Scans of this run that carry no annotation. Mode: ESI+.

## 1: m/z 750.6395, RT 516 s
Very strong (> 50 %): m/z 750.641
Strong (20–50 %): m/z 369.352 727.565
Medium (5–20 %): m/z 746.603
Weak (≤ 5 %): m/z 88.112 161.133 184.073 287.278 310.310 343.231 359.219 369.324 448.345 711.565 735.576 746.538 746.665 748.212

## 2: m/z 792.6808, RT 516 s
Very strong (> 50 %): m/z 750.639 792.675
Medium (5–20 %): m/z 88.113 369.353 493.389 727.559 746.623 750.560
Weak (≤ 5 %): m/z 184.071 310.311 491.371 519.404 603.533 651.525

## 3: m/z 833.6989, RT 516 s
Very strong (> 50 %): m/z 792.674
Strong (20–50 %): m/z 750.642 833.707
Medium (5–20 %): m/z 184.073 369.350 493.389 603.535 650.517 750.559 774.509
Weak (≤ 5 %): m/z 59.062 491.368 519.406 650.594

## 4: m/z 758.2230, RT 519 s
Very strong (> 50 %): m/z 758.223
Medium (5–20 %): m/z 184.073 299.062 359.028 429.090 503.108 739.637
Weak (≤ 5 %): m/z 167.055 225.043 239.094 281.051 341.019 355.070 369.351 415.037 703.564 722.607 739.562

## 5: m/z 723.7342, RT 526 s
Very strong (> 50 %): m/z 369.353 370.356 579.534
Strong (20–50 %): m/z 690.638 694.681 723.733
Medium (5–20 %): m/z 88.113 618.617 688.576 694.545
Weak (≤ 5 %): m/z 147.117 161.132 301.217 319.227 320.228 636.629 670.568 706.584

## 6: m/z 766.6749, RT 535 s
Very strong (> 50 %): m/z 737.619 766.667
Strong (20–50 %): m/z 737.748
Medium (5–20 %): m/z 88.113 579.531 581.540 632.633 702.577 725.542 737.556
Weak (≤ 5 %): m/z 184.071 264.269 383.368 580.532 625.512 650.642 720.594 737.448

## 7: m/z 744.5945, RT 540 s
Very strong (> 50 %): m/z 579.535 744.591
Strong (20–50 %): m/z 369.352
Medium (5–20 %): m/z 184.073 197.080 310.310 694.539 727.563
Weak (≤ 5 %): m/z 337.273 339.290 603.535 635.651 694.619 699.652 709.555

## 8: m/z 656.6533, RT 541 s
Very strong (> 50 %): m/z 632.633 656.650
Strong (20–50 %): m/z 264.268
Medium (5–20 %): m/z 282.279 439.376 614.625 650.470 650.647
Weak (≤ 5 %): m/z 252.268 411.348 602.619

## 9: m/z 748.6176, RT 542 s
Very strong (> 50 %): m/z 656.649 748.621
Strong (20–50 %): m/z 369.353
Weak (≤ 5 %): m/z 184.072 439.374 450.361 632.630 731.584

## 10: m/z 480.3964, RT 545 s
Very strong (> 50 %): m/z 478.389
Strong (20–50 %): m/z 88.113 480.395
Medium (5–20 %): m/z 89.117

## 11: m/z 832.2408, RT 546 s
Very strong (> 50 %): m/z 830.699
Strong (20–50 %): m/z 184.073 647.460 832.242
Medium (5–20 %): m/z 355.069 649.514 773.511 830.564
Weak (≤ 5 %): m/z 771.498

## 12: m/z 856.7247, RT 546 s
Very strong (> 50 %): m/z 856.716
Medium (5–20 %): m/z 184.073 830.704 832.240 832.584
Weak (≤ 5 %): m/z 355.069 647.460 649.521 673.517 761.509 773.519 791.554 797.508 809.569 821.594 830.570 831.709 832.711

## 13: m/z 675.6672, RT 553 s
Very strong (> 50 %): m/z 360.352 640.629
Strong (20–50 %): m/z 675.666
Weak (≤ 5 %): m/z 658.640

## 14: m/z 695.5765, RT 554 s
Very strong (> 50 %): m/z 680.621
Medium (5–20 %): m/z 369.351 580.538 695.582

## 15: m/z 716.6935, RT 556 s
Very strong (> 50 %): m/z 711.571 716.694
Strong (20–50 %): m/z 59.063
Medium (5–20 %): m/z 343.225 703.699

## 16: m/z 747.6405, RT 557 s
Very strong (> 50 %): m/z 734.571 734.645 747.639
Strong (20–50 %): m/z 369.353 716.691
Medium (5–20 %): m/z 59.062 88.112 184.074 671.577 681.635 687.632 716.637
Weak (≤ 5 %): m/z 89.116 640.631 641.635 711.566

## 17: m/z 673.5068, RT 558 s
Very strong (> 50 %): m/z 369.353 638.618 671.581
Medium (5–20 %): m/z 303.232 358.341 370.356 371.359
Weak (≤ 5 %): m/z 147.117 161.132 215.179 243.212 287.275 367.341 636.595 639.636

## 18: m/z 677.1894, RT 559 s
Very strong (> 50 %): m/z 641.633 642.638
Medium (5–20 %): m/z 360.354 361.358
Weak (≤ 5 %): m/z 362.360 640.631

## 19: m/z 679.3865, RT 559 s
Very strong (> 50 %): m/z 641.634 642.637
Strong (20–50 %): m/z 361.357 644.644
Medium (5–20 %): m/z 360.354 362.359 643.643 661.668
Weak (≤ 5 %): m/z 363.362 640.629

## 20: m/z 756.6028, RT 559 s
Very strong (> 50 %): m/z 756.610
Strong (20–50 %): m/z 696.588
Medium (5–20 %): m/z 355.253 369.355 745.745
Weak (≤ 5 %): m/z 184.073 337.241 373.265 415.305 679.616 745.634 745.707

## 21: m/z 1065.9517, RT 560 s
Very strong (> 50 %): m/z 391.286 640.631
Strong (20–50 %): m/z 675.668 1065.946
Medium (5–20 %): m/z 149.024 573.490 599.506 855.747 890.780
Weak (≤ 5 %): m/z 279.161 577.521 658.641 1048.870

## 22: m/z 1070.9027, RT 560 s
Very strong (> 50 %): m/z 413.268 680.623 1070.899
Strong (20–50 %): m/z 640.631
Medium (5–20 %): m/z 391.285 675.669 1065.944
Weak (≤ 5 %): m/z 1065.848

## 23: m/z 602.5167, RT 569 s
Very strong (> 50 %): m/z 88.113 602.525
Strong (20–50 %): m/z 212.117
Medium (5–20 %): m/z 483.367
Weak (≤ 5 %): m/z 370.355 455.339 555.254

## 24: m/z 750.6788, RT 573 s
Very strong (> 50 %): m/z 750.676
Strong (20–50 %): m/z 88.112 439.378 712.572 712.647
Medium (5–20 %): m/z 369.351 411.344 467.409 495.442 523.476
Weak (≤ 5 %): m/z 295.229 343.222 344.229 492.402 551.499 579.534 607.407 663.572

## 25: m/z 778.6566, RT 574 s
Very strong (> 50 %): m/z 743.623 778.660
Strong (20–50 %): m/z 478.389 491.341 761.634
Medium (5–20 %): m/z 239.058 255.054 271.048 479.308 507.332 731.583 760.655
Weak (≤ 5 %): m/z 289.057

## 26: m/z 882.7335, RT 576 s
Very strong (> 50 %): m/z 853.683 882.726
Medium (5–20 %): m/z 88.112 599.508 840.696
Weak (≤ 5 %): m/z 184.073 853.563 865.702

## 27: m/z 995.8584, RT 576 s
Very strong (> 50 %): m/z 995.854
Strong (20–50 %): m/z 977.860
Medium (5–20 %): m/z 184.072 853.679 882.728
Weak (≤ 5 %): m/z 264.267 429.371 549.539 599.503 713.591 865.695 882.534 882.582 882.649 882.795

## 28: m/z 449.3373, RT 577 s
Very strong (> 50 %): m/z 59.062 449.340
Strong (20–50 %): m/z 350.340

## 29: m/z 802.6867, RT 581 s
Very strong (> 50 %): m/z 784.753 802.684
Medium (5–20 %): m/z 184.073 264.267 502.497 601.518 764.599 764.677
Weak (≤ 5 %): m/z 413.266 467.407 491.409 505.423 519.440 520.508 575.502 577.518 579.536 784.574

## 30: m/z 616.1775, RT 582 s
Very strong (> 50 %): m/z 616.176
Strong (20–50 %): m/z 149.022
Medium (5–20 %): m/z 391.286 436.339 557.161
Weak (≤ 5 %): m/z 88.110 167.032 175.130 279.162 391.313 401.220 436.310

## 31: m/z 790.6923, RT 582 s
Very strong (> 50 %): m/z 758.569 790.691
Strong (20–50 %): m/z 184.072
Medium (5–20 %): m/z 491.408 493.424 517.428 575.502
Weak (≤ 5 %): m/z 519.438 573.487 601.519 758.643

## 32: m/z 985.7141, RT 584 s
Very strong (> 50 %): m/z 963.724 985.709
Medium (5–20 %): m/z 655.489 895.722 980.751
Weak (≤ 5 %): m/z 291.230 980.810

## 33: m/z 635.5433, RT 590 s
Very strong (> 50 %): m/z 429.374
Strong (20–50 %): m/z 369.352
Medium (5–20 %): m/z 165.090 205.119 391.289 401.346 617.536 635.538
Weak (≤ 5 %): m/z 149.022 163.111 177.092 191.106 219.136 233.154 249.185 411.361 429.248 493.484

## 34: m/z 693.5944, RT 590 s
Very strong (> 50 %): m/z 693.596
Strong (20–50 %): m/z 429.375
Medium (5–20 %): m/z 59.062 369.353 635.543
Weak (≤ 5 %): m/z 135.077 151.072 161.095 165.091 191.177 205.122 249.186 391.281 456.346 579.532 633.190 635.590 676.570

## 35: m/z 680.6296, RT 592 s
Very strong (> 50 %): m/z 658.650 680.626
Strong (20–50 %): m/z 338.342 640.630
Medium (5–20 %): m/z 321.319 360.353 369.351 495.258 658.523 663.452 675.672
Weak (≤ 5 %): m/z 303.306 383.330 551.334 607.389 616.172 658.477 675.522

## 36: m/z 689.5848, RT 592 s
Very strong (> 50 %): m/z 680.631 689.581
Strong (20–50 %): m/z 658.649 663.451
Medium (5–20 %): m/z 338.342 369.351 495.263 607.385 640.628 658.522
Weak (≤ 5 %): m/z 321.241 360.346 551.324 675.685 680.501

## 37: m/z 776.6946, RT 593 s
Very strong (> 50 %): m/z 766.691
Strong (20–50 %): m/z 467.408 493.425 521.457 577.517 776.689
Medium (5–20 %): m/z 88.112 369.352 495.444 523.471 549.484 689.591 706.611
Weak (≤ 5 %): m/z 184.074 551.502 689.571 716.448 749.682

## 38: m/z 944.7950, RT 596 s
Very strong (> 50 %): m/z 599.505 623.505 647.505
Strong (20–50 %): m/z 927.746
Medium (5–20 %): m/z 337.275 597.487 935.780 941.743
Weak (≤ 5 %): m/z 203.179 269.227 287.237 311.237 625.519 909.743

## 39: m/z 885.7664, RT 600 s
Very strong (> 50 %): m/z 573.488 599.505 885.769
Medium (5–20 %): m/z 59.062 853.728 870.754

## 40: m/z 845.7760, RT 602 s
Very strong (> 50 %): m/z 547.473 548.477 574.493 828.719
Strong (20–50 %): m/z 549.489 550.492 572.476 573.488 576.507 600.508
Medium (5–20 %): m/z 545.457 546.461 571.472 575.504 599.505 602.521 810.705
Weak (≤ 5 %): m/z 843.035

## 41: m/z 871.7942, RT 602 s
Very strong (> 50 %): m/z 573.488 574.491 600.507 854.733
Strong (20–50 %): m/z 599.505
Medium (5–20 %): m/z 572.477 575.503 576.507 602.522 836.723
Weak (≤ 5 %): m/z 263.237 548.477 571.473 598.493 868.967

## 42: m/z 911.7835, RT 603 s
Very strong (> 50 %): m/z 911.784
Strong (20–50 %): m/z 600.509 601.511 898.779
Medium (5–20 %): m/z 59.063 599.502 881.749
Weak (≤ 5 %): m/z 602.522 603.527 810.599

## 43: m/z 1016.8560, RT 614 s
Very strong (> 50 %): m/z 951.740
Strong (20–50 %): m/z 951.812 1016.861
Medium (5–20 %): m/z 88.113
Weak (≤ 5 %): m/z 916.846 934.776

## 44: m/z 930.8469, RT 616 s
Very strong (> 50 %): m/z 916.828 930.838
Medium (5–20 %): m/z 102.128 603.530
Weak (≤ 5 %): m/z 264.269 599.497 601.514 605.547 612.605

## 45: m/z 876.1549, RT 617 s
Very strong (> 50 %): m/z 576.503 577.508 578.513 601.509 602.514 858.750
Strong (20–50 %): m/z 575.495 579.522 600.506 603.524 604.526
Medium (5–20 %): m/z 574.489 580.528 599.500 840.741
Weak (≤ 5 %): m/z 264.240 573.486 859.754

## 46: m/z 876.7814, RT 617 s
Very strong (> 50 %): m/z 876.782
Strong (20–50 %): m/z 577.506 578.513
Medium (5–20 %): m/z 575.494 576.500 579.517 601.506 602.514 603.518 604.526 858.755 859.756
Weak (≤ 5 %): m/z 574.491 580.527 581.531 599.498 600.507 605.534

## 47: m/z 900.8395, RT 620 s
Very strong (> 50 %): m/z 600.507 601.513 602.522 603.526 883.766
Strong (20–50 %): m/z 576.507 577.510 604.538 605.541 627.527
Medium (5–20 %): m/z 575.502 599.503 626.522 628.537 629.540 865.754 897.903
Weak (≤ 5 %): m/z 339.288

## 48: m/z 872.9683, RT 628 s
Very strong (> 50 %): m/z 369.351
Medium (5–20 %): m/z 367.337 573.491 575.501 577.519 599.498 601.513 688.596
Weak (≤ 5 %): m/z 147.117 551.503

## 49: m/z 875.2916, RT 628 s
Very strong (> 50 %): m/z 575.500 576.504 577.514 601.515 602.520
Strong (20–50 %): m/z 578.519 603.533
Medium (5–20 %): m/z 263.237 604.536 857.758 858.761
Weak (≤ 5 %): m/z 265.252 313.274 339.289 872.982

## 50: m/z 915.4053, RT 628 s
Very strong (> 50 %): m/z 610.873 611.880 612.886
Strong (20–50 %): m/z 613.891
Medium (5–20 %): m/z 609.867 879.741 911.305
Weak (≤ 5 %): m/z 614.894

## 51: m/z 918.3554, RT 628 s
Very strong (> 50 %): m/z 613.890 918.349
Strong (20–50 %): m/z 612.886 614.899
Medium (5–20 %): m/z 611.879
Weak (≤ 5 %): m/z 610.874

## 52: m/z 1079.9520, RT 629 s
Very strong (> 50 %): m/z 1079.944
Strong (20–50 %): m/z 1000.832
Medium (5–20 %): m/z 184.073
Weak (≤ 5 %): m/z 651.537 653.550 679.567 701.552 795.671 797.687 983.804 1001.444

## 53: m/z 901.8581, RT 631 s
Very strong (> 50 %): m/z 601.517 602.520 603.533 604.536 884.777
Strong (20–50 %): m/z 578.522 628.538
Medium (5–20 %): m/z 575.503 576.507 577.519 599.504 600.508 627.535 866.767 898.916
Weak (≤ 5 %): m/z 263.237 265.253 339.290

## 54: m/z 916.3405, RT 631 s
Very strong (> 50 %): m/z 916.342
Strong (20–50 %): m/z 611.880 612.887
Medium (5–20 %): m/z 601.518 602.521 604.536 613.893
Weak (≤ 5 %): m/z 578.521 603.534 610.872 614.895 628.537 884.777

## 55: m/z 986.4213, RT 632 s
Very strong (> 50 %): m/z 613.890 918.351
Strong (20–50 %): m/z 612.883 986.416
Medium (5–20 %): m/z 102.128 614.891 917.347
Weak (≤ 5 %): m/z 88.112 917.747

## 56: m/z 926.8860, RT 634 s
Very strong (> 50 %): m/z 577.518 603.534 627.533 653.550 909.789
Strong (20–50 %): m/z 601.520 629.551
Medium (5–20 %): m/z 289.253 315.269 339.290 575.504 599.504 625.520 891.782 923.844
Weak (≤ 5 %): m/z 265.253 297.258 905.757

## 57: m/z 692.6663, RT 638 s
Very strong (> 50 %): m/z 370.356 371.360
Strong (20–50 %): m/z 369.353

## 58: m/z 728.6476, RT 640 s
Very strong (> 50 %): m/z 383.368 577.519

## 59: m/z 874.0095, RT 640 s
Very strong (> 50 %): m/z 383.367 577.520
Medium (5–20 %): m/z 161.135 575.504 600.517 601.524 602.532 728.611 728.633
Weak (≤ 5 %): m/z 301.291 576.496 728.536 786.596

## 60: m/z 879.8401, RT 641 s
Very strong (> 50 %): m/z 578.523 579.527 580.530 605.543 606.546
Strong (20–50 %): m/z 604.539
Medium (5–20 %): m/z 577.518 603.534 862.786

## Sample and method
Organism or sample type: Mus musculus
Time: 10 months
Material: plasma
Treatment: maternal control diet plus BPA
Data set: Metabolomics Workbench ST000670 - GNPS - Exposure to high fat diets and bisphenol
